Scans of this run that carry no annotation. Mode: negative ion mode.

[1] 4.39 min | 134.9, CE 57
strong (>30%): 134.9
weak (<5%): 134.9 134.9 134.8

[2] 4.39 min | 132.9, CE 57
strong (>30%): 132.9
weak (<5%): 132.9 132.8

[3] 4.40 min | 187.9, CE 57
strong (>30%): 159.9 141.9 62.0
medium (5-30%): 187.9 99.9
weak (<5%): 116.9 115.9

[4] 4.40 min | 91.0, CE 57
strong (>30%): 85.5 75.7 58.7

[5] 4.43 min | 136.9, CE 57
strong (>30%): 136.9
weak (<5%): 136.9 136.8 93.0 93.0 92.9

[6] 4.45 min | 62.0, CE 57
strong (>30%): 62.0

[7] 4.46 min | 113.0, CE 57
strong (>30%): 69.0
weak (<5%): 113.0

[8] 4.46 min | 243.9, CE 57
strong (>30%): 243.9 62.0
medium (5-30%): 197.9
weak (<5%): 215.9 151.9 103.9

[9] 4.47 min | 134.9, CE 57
strong (>30%): 134.9
weak (<5%): 134.9 134.8 134.8

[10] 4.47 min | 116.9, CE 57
strong (>30%): 116.9 99.9 73.0
medium (5-30%): 117.0 99.0
weak (<5%): 116.9 68.0

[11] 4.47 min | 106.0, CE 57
strong (>30%): 60.0
medium (5-30%): 106.0
weak (<5%): 83.7 64.5 55.5

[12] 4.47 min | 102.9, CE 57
strong (>30%): 102.9 95.6 89.9 87.9 85.8 73.2 66.9 61.4

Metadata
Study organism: Eggerthella lenta
Mass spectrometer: Thermo Q Exactive HF hybrid Orbitrap
Run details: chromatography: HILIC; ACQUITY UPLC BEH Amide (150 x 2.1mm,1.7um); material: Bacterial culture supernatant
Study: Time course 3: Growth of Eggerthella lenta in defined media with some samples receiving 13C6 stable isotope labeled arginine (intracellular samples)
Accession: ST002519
